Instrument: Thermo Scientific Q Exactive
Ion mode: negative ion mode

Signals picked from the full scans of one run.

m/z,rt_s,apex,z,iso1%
123.036,1048,2.6e5,-,-
221.066,1048,2.0e5,-,-
171.077,1048,1.5e5,-,-
122.025,1048,1.5e5,-,-
208.082,1048,1.4e5,-,-
120.989,1048,1.3e5,-,-
220.082,1048,1.2e5,-,-
234.098,1048,1.2e5,-,-
169.098,1048,1.2e5,-,-
111.056,1048,1.1e5,-,-
144.045,1048,1.1e5,-,-
204.087,1048,1.0e5,-,-
142.051,1048,1.0e5,-,-
235.181,1048,1.0e5,-,-
165.067,1048,8.8e4,-,-
151.051,1048,8.5e4,-,-
160.061,1048,8.4e4,-,-
120.988,1048,7.8e4,-,-
143.035,1048,7.8e4,-,-
94.990,1048,7.7e4,-,-
141.067,1048,7.6e4,-,-
153.067,1048,6.4e4,-,-
168.066,1048,5.1e4,-,-
183.077,1048,5.0e4,-,-
149.045,1048,4.8e4,-,-
165.078,1048,4.5e4,-,-
225.098,1048,4.4e4,-,-
155.046,1048,4.3e4,-,-
326.111,1048,4.1e4,-,-
135.056,1048,4.0e4,-,-
149.065,1048,3.8e4,-,-
190.072,1048,3.7e4,-,-
149.072,1048,3.6e4,-,-
141.030,1048,3.5e4,-,-
138.031,1048,3.2e4,-,-
172.061,1048,3.1e4,-,-
227.165,1048,3.0e4,-,-
145.098,1048,2.9e4,-,-
166.062,1048,2.6e4,-,-
270.889,1048,2.9e4,-,-
154.940,1050,5.4e4,-,-
97.000,1051,1.1e5,-,-
136.892,1051,5.5e4,-,-
123.036,1052,6.6e4,-,-
196.910,1053,5.1e4,-,-
196.904,1054,5.8e4,-,-
122.025,1055,1.2e5,-,-
138.980,1055,3.1e4,-,-
133.997,1055,2.7e4,-,-
141.071,1058,5.0e4,-,-
380.869,1058,2.9e4,-,-
161.913,1058,2.8e4,-,-
177.903,1058,2.8e4,-,-
122.025,1059,1.1e5,-,-
192.911,1060,1.6e5,-,-
273.883,1060,1.1e5,-,-
314.930,1060,4.5e4,-,-
260.976,1061,7.8e4,-,-
165.022,1061,3.0e4,-,-
262.953,1061,2.7e4,-,-
122.025,1061,1.3e5,-,-
167.038,1061,5.2e4,-,-
76.012,1061,5.1e4,-,-
127.996,1061,2.9e4,-,-
194.068,1061,2.9e4,-,-
202.072,1061,2.8e4,-,-
135.045,1062,1.1e5,-,-
196.902,1062,7.9e4,-,-
140.964,1062,4.5e4,-,-
94.951,1062,4.4e4,-,-
138.056,1063,3.7e4,-,-
278.932,1064,3.1e4,-,-
119.078,1064,1.0e5,-,-
278.920,1064,6.0e4,-,-
91.030,1064,3.1e4,-,-
200.954,1064,3.0e4,-,-
154.939,1065,7.7e4,-,-
94.951,1065,5.3e4,-,-
140.963,1065,5.0e4,-,-
247.990,1066,6.5e4,-,-
313.931,1066,1.5e5,-,-
155.063,1066,7.6e4,-,-
122.025,1067,8.6e4,-,-
123.035,1067,8.6e4,-,-
223.020,1067,5.9e4,-,-
107.036,1067,4.7e4,-,-
237.950,1068,1.0e5,-,-
95.011,1068,4.5e4,-,-
141.071,1068,4.1e4,-,-
282.957,1068,3.5e4,-,-
237.958,1069,4.1e4,-,-
227.005,1069,8.8e4,-,-
91.029,1070,2.7e4,-,-
210.932,1071,2.9e4,-,-
154.939,1072,8.4e4,-,-
140.963,1072,5.0e4,-,-
121.041,1072,3.5e4,-,-
155.947,1073,2.8e4,-,-
154.947,1073,2.3e5,-,-
232.925,1073,7.1e4,-,-
96.977,1074,2.5e5,-,-
201.025,1074,1.2e5,-,-
173.957,1074,1.2e5,1,15
336.898,1074,1.0e5,-,-
155.063,1074,8.6e4,-,-
208.934,1074,8.1e4,-,-
95.010,1074,7.6e4,-,-
182.989,1074,4.6e4,-,-
130.957,1074,4.4e4,-,-
196.929,1074,4.4e4,-,-
123.036,1074,3.1e4,-,-
214.939,1074,3.0e4,-,-
157.006,1075,1.3e5,-,-
174.955,1075,7.2e4,-,-
91.030,1075,4.0e4,-,-
118.993,1076,2.1e5,1,8
232.979,1077,1.8e5,-,-
117.004,1077,3.8e4,-,-
123.036,1077,3.3e4,-,-
162.960,1078,6.0e4,-,-
117.004,1079,3.7e4,-,-
166.984,1079,2.7e5,-,-
300.968,1080,5.6e4,-,-
340.924,1080,3.8e4,-,-
201.025,1081,1.0e5,-,-
380.905,1081,3.5e4,-,-
96.939,1081,2.9e4,-,-
335.902,1081,2.8e4,-,-
278.000,1081,2.2e5,-,-
196.994,1081,2.0e5,-,-
94.951,1081,7.2e4,-,-
167.983,1081,3.1e4,-,-
119.077,1082,2.7e5,-,-
91.030,1082,4.1e4,-,-
204.970,1082,4.2e4,-,-
194.940,1082,3.7e4,-,-
402.359,1083,1.4e5,1,26
276.931,1083,1.2e5,-,-
188.939,1083,3.3e4,-,-
626.548,1083,3.1e4,-,-
154.940,1084,8.6e4,-,-
140.964,1084,4.5e4,-,-
141.071,1084,4.3e4,-,-
105.019,1084,3.4e4,-,-
129.031,1085,2.9e4,-,-
118.993,1085,2.3e5,-,-
157.976,1087,2.5e5,-,-
91.030,1087,4.5e4,-,-
275.935,1087,3.2e4,-,-
125.900,1087,2.9e4,-,-
155.064,1088,8.6e4,-,-
95.011,1088,7.4e4,-,-
96.985,1088,6.4e4,-,-
96.977,1089,2.6e5,-,-
181.947,1089,1.0e5,-,-
197.958,1089,3.1e4,-,-
118.994,1092,1.8e5,-,-
94.951,1092,7.3e4,-,-
201.025,1093,7.8e4,-,-
202.999,1093,3.0e4,-,-
141.071,1093,3.7e4,-,-
623.573,1093,2.8e4,-,-
91.030,1094,4.5e4,-,-
157.006,1095,1.4e5,-,-
165.020,1095,8.0e4,-,-
117.004,1096,3.7e4,-,-
259.924,1096,3.5e4,-,-
320.047,1096,2.8e4,-,-
119.061,1097,2.8e4,-,-
156.912,1097,2.6e4,-,-
165.041,1097,8.3e4,-,-
117.004,1097,4.1e4,-,-
117.004,1101,4.0e4,-,-
105.954,1102,5.5e4,-,-
146.909,1102,4.2e4,-,-
107.994,1103,5.8e4,-,-
106.986,1104,7.8e4,-,-
201.025,1104,6.2e4,-,-
119.050,1104,3.0e4,-,-
105.955,1105,5.2e4,-,-
119.077,1106,1.9e5,-,-
165.041,1106,1.1e5,-,-
165.020,1106,8.7e4,-,-
357.938,1107,1.4e5,-,-
201.025,1107,5.8e4,-,-
279.960,1107,5.8e4,-,-
147.023,1107,3.6e4,-,-
86.997,1109,4.2e4,-,-
143.916,1109,3.2e4,-,-
158.939,1111,1.9e5,-,-
304.086,1111,1.1e5,-,-
339.927,1111,1.1e5,-,-
356.941,1111,3.8e4,-,-
338.931,1111,3.2e4,-,-
103.015,1112,6.4e4,-,-
358.938,1112,2.9e4,-,-
128.072,1112,2.7e4,-,-
242.961,1112,2.6e4,-,-
134.895,1112,2.7e5,-,-
161.913,1112,2.5e5,-,-
201.906,1112,4.2e4,-,-
442.915,1112,3.2e4,-,-
118.927,1113,4.4e4,-,-
165.020,1114,9.0e4,-,-
231.943,1114,1.5e5,-,-
114.934,1115,8.2e4,-,-
316.921,1115,4.8e4,-,-
162.914,1115,3.2e4,-,-
136.892,1115,9.5e4,-,-
120.057,1115,3.3e4,-,-
118.993,1117,2.1e5,-,-
183.037,1117,1.3e5,-,-
115.921,1117,6.7e4,-,-
135.895,1117,3.5e4,-,-
85.974,1117,3.5e4,-,-
141.071,1117,3.1e4,-,-
160.935,1118,2.3e5,-,-
117.929,1118,1.6e5,-,-
119.061,1118,3.9e4,-,-
165.041,1118,1.2e5,-,-
201.025,1118,4.6e4,-,-
125.097,1119,2.7e4,-,-
159.939,1120,8.2e4,-,-
302.928,1120,4.0e4,-,-
99.926,1120,8.9e4,-,-
130.992,1120,2.7e4,-,-
154.940,1121,7.4e4,-,-
165.020,1121,8.8e4,-,-
282.252,1123,3.1e4,-,-
161.935,1123,3.1e4,-,-
244.897,1123,2.7e4,-,-
383.934,1123,2.9e4,-,-
141.020,1124,9.1e4,-,-
94.951,1124,6.2e4,-,-
119.061,1124,3.7e4,-,-
155.064,1125,7.3e4,-,-
303.997,1125,6.6e4,-,-
117.004,1127,4.7e4,-,-
119.061,1127,3.8e4,-,-
105.955,1127,3.4e4,-,-
257.240,1129,5.4e4,-,-
165.021,1130,9.7e4,-,-
117.004,1131,4.3e4,-,-
201.025,1133,4.9e4,-,-
119.061,1135,3.3e4,-,-
147.024,1135,2.7e4,-,-
119.076,1136,1.4e5,-,-
91.030,1137,7.4e4,-,-
345.282,1138,2.8e4,-,-
107.036,1138,3.2e4,-,-
119.061,1139,4.1e4,-,-
140.963,1140,4.3e4,-,-
255.102,1141,3.2e4,-,-
165.020,1144,9.9e4,-,-
277.144,1146,2.8e4,-,-
167.038,1147,3.2e4,-,-
241.001,1149,2.8e4,-,-
119.061,1150,3.7e4,-,-
165.041,1150,1.1e5,-,-
119.077,1152,1.8e5,-,-
141.071,1152,4.7e4,-,-
156.955,1155,2.9e4,-,-
154.940,1157,5.8e4,-,-
94.951,1157,4.4e4,-,-
118.993,1158,1.6e5,-,-
140.963,1158,5.1e4,-,-
155.064,1159,5.3e4,-,-
141.071,1159,4.6e4,-,-
255.197,1159,2.7e4,-,-
119.061,1160,2.7e4,-,-
119.077,1162,1.6e5,-,-
165.020,1162,9.0e4,-,-
155.064,1162,5.8e4,-,-
119.061,1162,3.0e4,-,-
74.962,1163,2.7e4,-,-
118.993,1164,1.5e5,-,-
165.041,1164,1.1e5,-,-
94.951,1164,4.1e4,-,-
340.924,1164,3.3e4,-,-
119.077,1166,1.5e5,-,-
141.071,1166,5.3e4,-,-
118.993,1169,1.6e5,-,-
165.041,1170,1.1e5,-,-
140.963,1171,5.4e4,-,-
154.940,1171,5.3e4,-,-
345.282,1172,2.7e4,-,-
119.076,1174,1.4e5,-,-
165.020,1175,9.7e4,-,-
119.077,1176,1.5e5,-,-
119.061,1179,3.8e4,-,-
165.021,1181,9.2e4,-,-
201.025,1182,1.0e5,-,-
119.077,1189,1.4e5,-,-
141.071,1189,5.3e4,-,-
155.064,1189,3.8e4,-,-
165.020,1190,9.3e4,-,-
119.050,1190,2.7e4,-,-
119.061,1192,3.3e4,-,-
119.077,1193,1.6e5,-,-
